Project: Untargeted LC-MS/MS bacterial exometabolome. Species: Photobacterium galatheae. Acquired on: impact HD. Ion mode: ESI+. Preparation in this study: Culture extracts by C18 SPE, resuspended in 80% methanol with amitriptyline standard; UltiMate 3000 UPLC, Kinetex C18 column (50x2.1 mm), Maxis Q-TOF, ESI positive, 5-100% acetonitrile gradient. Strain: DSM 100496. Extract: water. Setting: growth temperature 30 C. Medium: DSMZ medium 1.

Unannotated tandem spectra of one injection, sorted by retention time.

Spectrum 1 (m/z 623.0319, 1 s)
m/z (Th):
540.0030 623.0319 477.9829 558.0128 475.9858 393.9597 455.9799 413.9664 415.9624 331.9390 541.0042 351.9467 289.9247 457.9767 353.9432 329.9427 559.0157 478.9832 373.9540
Relative:
100 92 39 37 25 22 21 16 15 13 11 9 7 6 6 4 4 4 4

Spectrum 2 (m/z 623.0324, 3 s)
m/z (Th):
623.0317 540.0023 477.9841 558.0132 475.9868 393.9603 455.9803 413.9678 415.9638 541.0046 331.9383 351.9462 289.9257 457.9760
Relative:
100 81 31 27 17 14 13 12 10 10 8 5 4 4

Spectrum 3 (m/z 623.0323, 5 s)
m/z (Th):
623.0325 540.0029 477.9828 558.0148 475.9881 393.9600 455.9807 415.9634 413.9672 541.0062 331.9388 351.9467 289.9239 457.9772 353.9427 478.9837 559.0168
Relative:
100 82 30 29 19 15 15 11 11 10 7 6 5 4 4 4 4

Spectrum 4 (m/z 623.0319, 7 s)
m/z (Th):
623.0321 540.0028 477.9833 558.0139 475.9872 393.9606 455.9799 413.9677 415.9641 331.9386 541.0052 351.9469 289.9244 457.9762 353.9407 478.9790 290.9111
Relative:
100 88 33 32 18 18 15 13 11 10 8 7 5 4 4 4 4

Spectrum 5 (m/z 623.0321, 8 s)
m/z (Th):
623.0320 540.0027 477.9835 558.0149 475.9873 393.9597 455.9811 413.9675 415.9627 331.9387 541.0057 351.9477 353.9413 289.9248 457.9777 478.9803
Relative:
100 93 34 32 20 18 16 12 11 10 9 7 6 6 5 4

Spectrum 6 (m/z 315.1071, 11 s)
m/z (Th):
149.0239 104.9895 98.9297 150.0298 116.9433 194.9732 134.9560 292.9707 105.9930
Relative:
100 35 19 12 10 8 7 6 5

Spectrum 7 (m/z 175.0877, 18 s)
m/z (Th):
70.0129 130.0583 116.0298 175.0878 158.0590 112.0460
Relative:
100 31 14 9 7 4

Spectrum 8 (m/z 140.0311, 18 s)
m/z (Th):
92.9988 120.9993 95.0143 94.0036 98.9306 118.9761
Relative:
100 53 9 9 6 4

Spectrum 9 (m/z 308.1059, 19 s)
m/z (Th):
176.0349 195.0459 308.1063 177.0360 174.9924 154.0482 98.9301 116.9437 86.0496 154.0132 97.9765
Relative:
100 40 23 14 7 6 5 5 4 4 4

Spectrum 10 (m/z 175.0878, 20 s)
m/z (Th):
70.0128 130.0588 116.0291 98.9313 70.9986 175.0887 134.9572 84.0301
Relative:
100 25 13 9 6 5 4 4

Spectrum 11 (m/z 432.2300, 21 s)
m/z (Th):
319.1388 224.0560 337.1515 206.0438 320.1422 188.0304 301.1266 207.0278 302.1133 338.1543 303.1061 225.0602 170.0171 189.0153 86.0487 132.0645 127.0473 155.0466 171.0009 242.0694
Relative:
100 64 59 25 16 14 13 13 10 9 8 7 6 6 5 5 5 4 4 4

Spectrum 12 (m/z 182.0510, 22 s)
m/z (Th):
91.0075 119.0085 136.0380 123.0037 95.0032 107.0058 118.9780 136.9926 100.9640 105.0012 147.0101 103.0104 92.0113 118.0241 148.0028 120.0143
Relative:
100 58 49 42 41 24 18 11 8 8 7 7 6 6 6 4

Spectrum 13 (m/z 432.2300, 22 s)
m/z (Th):
319.1390 337.1508 224.0558 206.0436 320.1390 301.1278 187.0778 132.0267 188.0309 207.0278 155.0474 338.1539 86.0484 127.0470 245.1268 302.1116 129.0636 189.0149 132.0637 159.0419 284.1019 187.0429
Relative:
100 62 57 24 21 20 20 14 13 13 12 11 11 10 10 9 8 8 8 7 7 6

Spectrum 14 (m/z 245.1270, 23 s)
m/z (Th):
132.0272 86.0119 86.0486 197.0638 141.0295 116.0293 83.9955 118.9777 133.0314 225.0636
Relative:
100 39 29 21 9 7 6 5 4 4

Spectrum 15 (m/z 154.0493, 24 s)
m/z (Th):
70.0122 127.0462 82.0162 135.9767 109.9948 134.0244 99.0469 107.9748 90.9011 115.0467 84.9919 83.0218 79.0039 109.0360 98.0150 97.0304 72.8855 135.0264 95.0146 132.9238 134.9968
Relative:
100 64 55 45 43 38 37 22 19 18 17 16 15 14 12 10 9 9 9 9 8

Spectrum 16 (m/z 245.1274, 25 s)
m/z (Th):
132.0270 86.0120 86.0483 197.0655 83.9958 133.0292 84.0319 141.0284 67.9969 72.0290 114.0134
Relative:
100 44 32 7 6 6 5 5 5 4 4

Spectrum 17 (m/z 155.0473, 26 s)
m/z (Th):
70.0129 155.0479 127.0473 82.0163 72.8868 84.9916 99.0475 90.8991 132.9211 115.0451 98.0141 128.0499 83.0216 97.0313 150.9322 100.8968 135.9776 109.0286 110.0166 111.0545
Relative:
100 98 44 20 19 17 13 12 11 9 9 8 7 7 7 6 6 6 6 6

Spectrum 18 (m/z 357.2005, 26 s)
m/z (Th):
183.0830 129.0635 130.0482 357.1998 84.0320 147.0776 181.0675 116.0289 83.9956 70.0129 246.0871 120.0399 143.0444 72.0292 155.0845 155.0467 130.0115 184.0854 86.0122 131.0518 209.0648 178.0418
Relative:
100 74 57 56 52 45 28 27 24 21 20 16 15 13 13 13 13 11 11 10 10 9

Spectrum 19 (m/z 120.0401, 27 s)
m/z (Th):
103.0100 91.0071 105.0010 104.0132 95.0028 76.9881 118.0232 120.0402 102.0010 80.9852 93.0257
Relative:
100 57 30 15 15 14 12 11 9 6 4

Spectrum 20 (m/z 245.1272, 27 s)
m/z (Th):
120.0402 132.0272 166.0540 121.0437 103.0103 86.0128 86.0487
Relative:
100 15 14 13 11 5 4

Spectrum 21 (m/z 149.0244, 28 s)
m/z (Th):
103.0099 104.9982 79.0038 95.0029 76.9882 104.0132 93.0233 84.0342 83.9950
Relative:
100 17 15 13 12 10 8 7 6

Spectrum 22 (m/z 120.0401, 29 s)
m/z (Th):
103.0108 91.0070 105.0009 76.9878 104.0135 120.0396 118.0235 95.0029 102.0014 92.0106 80.9838
Relative:
100 53 22 15 15 11 11 8 7 7 6

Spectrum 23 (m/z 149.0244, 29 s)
m/z (Th):
103.0104 91.0077 105.0001 79.0043 84.0327 76.9879 104.0144 93.0232 102.0008 83.9972 95.0041
Relative:
100 16 15 12 11 8 7 6 6 4 4

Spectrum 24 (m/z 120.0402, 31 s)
m/z (Th):
103.0100 91.0072 105.0005 76.9880 118.0239 104.0156 120.0401 80.9850 93.0235 92.0109 102.0039
Relative:
100 40 15 12 9 9 8 7 6 5 4

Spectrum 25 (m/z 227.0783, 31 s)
m/z (Th):
83.9963 70.0125 116.0293 125.0310 181.0665 120.0393 110.0283 153.0677 209.0672 153.0307 86.0483 84.0320 128.0325 182.0687 126.0380 155.0477 156.0398 98.0158 84.9979 157.9773
Relative:
100 55 51 42 35 19 13 9 7 6 5 5 5 5 5 4 4 4 4 4

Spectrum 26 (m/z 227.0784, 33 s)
m/z (Th):
181.0671 83.9958 125.0308 70.0129 116.0297 209.0662 120.0397 153.0675 182.0728 128.0304
Relative:
100 79 47 42 22 18 11 9 8 4

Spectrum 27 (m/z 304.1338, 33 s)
m/z (Th):
86.0484 201.0968 189.0574 86.0115 155.0838 156.0681 84.0323 141.0650 73.9730 129.0636 87.0522 202.0986 184.0736 189.0947 301.0558 147.0772 283.0435 120.0411 175.0841 190.0626 127.0482 130.0494
Relative:
100 84 40 25 23 13 13 12 11 9 8 8 8 8 8 7 6 6 6 6 6 6

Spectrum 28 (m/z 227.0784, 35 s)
m/z (Th):
181.0671 83.9956 125.0314 70.0127 153.0681 209.0656 182.0701 116.0289
Relative:
100 36 34 23 14 10 9 6

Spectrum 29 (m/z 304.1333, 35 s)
m/z (Th):
86.0482 201.0964 155.0842 86.0116 189.0567 184.0666 84.0338 129.0626 141.0670 156.0676 147.0769 283.0435 202.0988 301.0534 73.9723 143.0822 138.0556 87.9904 110.0302 183.0828 209.0666 297.0175
Relative:
100 84 19 15 14 12 11 10 10 9 8 8 7 7 7 7 7 5 5 5 5 4

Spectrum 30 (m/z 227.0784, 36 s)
m/z (Th):
181.0673 125.0316 83.9959 70.0129 209.0655 116.0294 182.0704 153.0672 126.0346
Relative:
100 41 32 28 11 7 7 6 4

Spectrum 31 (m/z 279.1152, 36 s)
m/z (Th):
120.0401 132.0270 103.0103 98.9303 86.0117 121.0440 116.9449
Relative:
100 36 11 11 11 9 4

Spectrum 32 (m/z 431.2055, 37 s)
m/z (Th):
318.1141 171.0446 86.0120 143.0450 205.0548 319.1171 86.0486 431.2086 148.0247 187.0782 155.0472 187.0420 199.1163 130.0111 129.0636 227.1127 70.0120
Relative:
100 36 30 23 22 16 11 10 8 7 6 6 6 6 5 5 4

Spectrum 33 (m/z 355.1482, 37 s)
m/z (Th):
187.0779 70.0131 130.0115 83.9967 183.0823 181.0676 129.0630 127.0473 209.0651 141.0656 147.0399 173.0618 266.0907 169.0668 211.0821 188.0784 141.0307 72.0291 116.0291 110.0296 84.0324 155.0475
Relative:
100 55 44 34 33 30 27 21 21 17 15 15 13 13 12 12 12 11 11 10 10 10

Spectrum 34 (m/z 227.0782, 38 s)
m/z (Th):
181.0669 83.9960 125.0309 70.0129 209.0665 153.0675 182.0708 116.0295
Relative:
100 41 39 30 10 9 9 4

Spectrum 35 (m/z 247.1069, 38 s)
m/z (Th):
86.0482 73.9728 201.0940 132.0637 155.0836 86.0121 109.9799 120.0399 139.0123 132.0274 129.0641 69.9770 83.9965 84.0314 141.0647 87.9928
Relative:
100 21 15 14 11 10 9 8 7 7 7 7 6 5 5 5

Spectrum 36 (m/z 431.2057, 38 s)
m/z (Th):
318.1146 86.0117 171.0447 143.0455 205.0550 319.1178 86.0483 431.2071 148.0246 300.1038 155.0468 187.0418 201.0964 127.0480 199.1159
Relative:
100 29 27 27 16 12 10 8 7 5 5 5 4 4 4

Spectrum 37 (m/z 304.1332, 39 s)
m/z (Th):
86.0487 201.0957 183.0833 155.0831 84.0334 72.0289 110.0285 283.0421 202.0984 132.0627 83.9971 130.0491 129.0625 173.0244 141.0661 184.0658 156.0678 73.9737 127.0095 147.0769 70.0130 87.9908
Relative:
100 88 50 27 18 15 15 13 12 12 12 11 11 11 10 10 9 9 8 7 7 7

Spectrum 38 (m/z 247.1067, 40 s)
m/z (Th):
86.0485 73.9723 132.0633 201.0950 155.0833 86.0117 120.0401 69.9762 84.0327 87.9922 113.0657 141.0648 129.0623 130.0493 139.0119 109.9803
Relative:
100 22 20 14 13 13 9 8 7 5 5 5 5 4 4 4

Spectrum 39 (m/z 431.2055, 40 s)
m/z (Th):
318.1143 171.0450 86.0122 143.0450 205.0548 319.1192 86.0481 148.0250 431.2079 201.0959 187.0420 127.0474 155.0470 227.1148 172.0472 189.0582 102.0114
Relative:
100 33 27 22 21 13 13 12 9 7 6 6 5 5 4 4 4

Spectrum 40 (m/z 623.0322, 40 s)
m/z (Th):
623.0320 540.0028 477.9831 558.0137 475.9887 455.9803 393.9600 415.9638 541.0057 413.9684 331.9386 351.9481 289.9245 457.9769
Relative:
100 79 34 27 16 15 14 10 10 10 6 5 5 4

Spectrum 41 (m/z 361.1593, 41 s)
m/z (Th):
86.0484 173.0250 201.0959 163.0419 127.0102 183.0842 185.0250 104.9891 189.0587 145.0254 155.0837 171.0449 258.1275 157.0258 184.0678 143.0816 130.0103 132.0620 166.0525 84.0324 141.0655 86.0108
Relative:
100 71 56 50 40 34 26 22 20 19 19 18 18 17 17 17 15 15 14 14 13 13

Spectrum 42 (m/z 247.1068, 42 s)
m/z (Th):
86.0485 132.0643 73.9725 201.0947 155.0838 69.9760 132.0290 84.0339 87.9911 113.0656 86.0117 109.9820 139.0159 110.0302 129.0601 184.0648 87.0518
Relative:
100 25 24 17 15 10 8 7 7 7 6 6 5 5 5 5 5

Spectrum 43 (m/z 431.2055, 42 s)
m/z (Th):
318.1141 86.0123 171.0450 143.0446 205.0563 86.0484 319.1187 148.0251 201.0939 199.1155 431.2059 189.0583 227.1162 300.1018 145.0262 130.0115 187.0419 155.0476 172.0470 173.0230 209.0659 183.0821
Relative:
100 36 36 24 23 19 12 12 11 10 8 7 6 6 5 5 5 5 5 5 5 4

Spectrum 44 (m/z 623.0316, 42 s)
m/z (Th):
623.0322 540.0026 477.9837 558.0149 475.9875 393.9599 455.9803 415.9625 413.9684 541.0051 331.9395 351.9459 353.9439 289.9260 457.9751
Relative:
100 78 29 26 16 13 13 11 9 8 7 7 4 4 4

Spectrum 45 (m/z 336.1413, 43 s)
m/z (Th):
189.0579 120.0403 86.0123 132.0638 190.0613 136.0380 86.0489 201.0955 121.0427
Relative:
100 57 36 8 8 6 5 4 4

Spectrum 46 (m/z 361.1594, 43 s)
m/z (Th):
86.0483 173.0240 201.0955 163.0438 104.9900 127.0101 185.0250 87.9914 183.0833 189.0587 145.0253 189.0947 130.0114 258.1223 143.0804 155.0850 87.0536 132.0631 184.0709 166.0542 229.0940 84.0325
Relative:
100 63 56 36 35 35 35 33 30 25 25 23 20 17 16 16 15 14 14 13 13 13

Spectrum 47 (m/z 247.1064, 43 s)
m/z (Th):
86.0486 84.0320 73.9720 132.0624 86.0118 158.0255 155.0839 201.0900 120.0388 70.0145 166.0567 69.0173 116.9453 141.0672 129.0636 98.9297 103.0092 102.0120 87.0523 130.0303 183.0840 156.0495
Relative:
100 33 28 28 14 12 11 11 10 9 9 9 8 8 8 7 7 7 6 6 6 5

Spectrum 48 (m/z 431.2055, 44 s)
m/z (Th):
318.1143 171.0448 86.0118 143.0447 205.0559 86.0483 319.1181 201.0959 148.0248 227.1144 187.0410 431.2072 130.0121 199.1158 300.1008 114.0125 127.0477 155.0477
Relative:
100 37 29 24 21 18 14 11 9 8 8 7 6 5 5 4 4 4

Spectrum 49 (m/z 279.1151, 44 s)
m/z (Th):
120.0400 132.0269 103.0099 98.9310 86.0113 121.0440 116.9446
Relative:
100 40 11 9 9 9 7

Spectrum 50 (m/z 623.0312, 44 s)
m/z (Th):
623.0318 540.0027 477.9831 558.0140 475.9876 393.9616 455.9795 413.9674 415.9619 541.0034 331.9382 351.9485 289.9252 457.9746
Relative:
100 78 29 27 18 14 13 11 10 8 7 5 5 4

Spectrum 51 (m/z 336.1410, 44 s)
m/z (Th):
189.0581 120.0403 86.0122 190.0596 121.0426 103.0106 86.0480
Relative:
100 58 39 9 6 4 4

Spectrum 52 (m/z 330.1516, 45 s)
m/z (Th):
149.0242 104.9898 183.0833 116.0287 140.0333 83.9951 120.0241 138.0553 102.0105 72.0293 156.0682 130.0117 70.0117 150.0294 129.0657 185.0629 86.0488
Relative:
100 28 24 24 17 16 10 7 7 6 5 5 5 5 5 5 4

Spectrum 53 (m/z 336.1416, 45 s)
m/z (Th):
189.0582 120.0404 86.0121 190.0618 121.0433
Relative:
100 66 38 10 6

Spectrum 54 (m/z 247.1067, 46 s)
m/z (Th):
86.0482 73.9722 132.0643 201.0963 83.9965 155.0844 110.0294 130.0470 84.0315 98.9313 129.0613 158.0262 69.9764 130.0247 109.9814 141.0642 150.9293 116.0274 175.0889 159.0323 138.0513 184.0705
Relative:
100 32 31 24 14 12 9 8 8 8 8 8 8 8 7 6 6 6 6 6 5 5

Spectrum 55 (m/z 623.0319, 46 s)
m/z (Th):
623.0328 540.0026 477.9832 558.0131 475.9876 455.9802 393.9598 415.9628 413.9667 541.0075 331.9397 351.9438 289.9248 457.9768 559.0179
Relative:
100 83 31 28 20 16 15 13 10 8 8 6 6 5 4

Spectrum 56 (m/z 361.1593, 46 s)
m/z (Th):
86.0481 173.0249 163.0425 201.0965 104.9903 185.0263 132.0640 183.0807 145.0251 143.0816 189.0911 83.9955 127.0129 87.9912 175.0863 147.0765 258.1250 155.0476 156.0646 184.0866 148.0257 189.0542
Relative:
100 59 48 44 41 37 33 31 25 25 24 21 20 18 16 16 14 14 14 14 13 13

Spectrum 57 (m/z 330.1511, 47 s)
m/z (Th):
149.0244 183.0829 104.9899 116.0286 140.0336 83.9947 120.0254 74.0086 102.0101 70.0122 86.0478 185.0633 129.0636 72.0288 138.0545
Relative:
100 25 24 21 15 12 8 6 5 5 5 5 5 5 4

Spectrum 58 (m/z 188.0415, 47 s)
m/z (Th):
118.0241 143.0364 115.0126 146.0238 144.0438 142.0283 91.0070 117.0172 170.0284 116.0186 119.0275 155.0248
Relative:
100 91 37 29 29 25 23 19 12 7 7 4

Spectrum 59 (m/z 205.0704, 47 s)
m/z (Th):
118.0241 146.0242 143.0364 144.0444 132.0424 142.0286 115.0126 130.0265 170.0284 159.0583 117.0175 188.0415 91.0076 147.0278 119.0274
Relative:
100 95 50 45 31 25 19 19 19 15 15 14 7 7 6

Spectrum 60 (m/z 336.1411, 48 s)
m/z (Th):
189.0582 120.0402 86.0120 190.0615 103.0096 121.0439
Relative:
100 61 39 8 4 4

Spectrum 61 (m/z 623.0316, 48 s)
m/z (Th):
623.0325 540.0028 558.0150 477.9834 475.9888 455.9796 393.9601 415.9634 413.9662 331.9388 541.0068 351.9455 457.9714 289.9235 395.9570 478.9829 353.9426
Relative:
100 89 31 31 19 18 15 14 12 9 9 6 6 5 5 4 4

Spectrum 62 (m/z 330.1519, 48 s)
m/z (Th):
149.0244 104.9900 183.0836 83.9954 138.0552 102.0109 116.0291 140.0328 86.0482 120.0261 156.0687 72.0285
Relative:
100 23 21 8 8 7 7 7 6 6 5 5

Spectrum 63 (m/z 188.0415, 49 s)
m/z (Th):
118.0240 143.0365 115.0123 144.0435 146.0242 142.0285 91.0076 117.0166 170.0286 119.0272 116.0181
Relative:
100 91 42 31 30 30 20 20 10 8 8
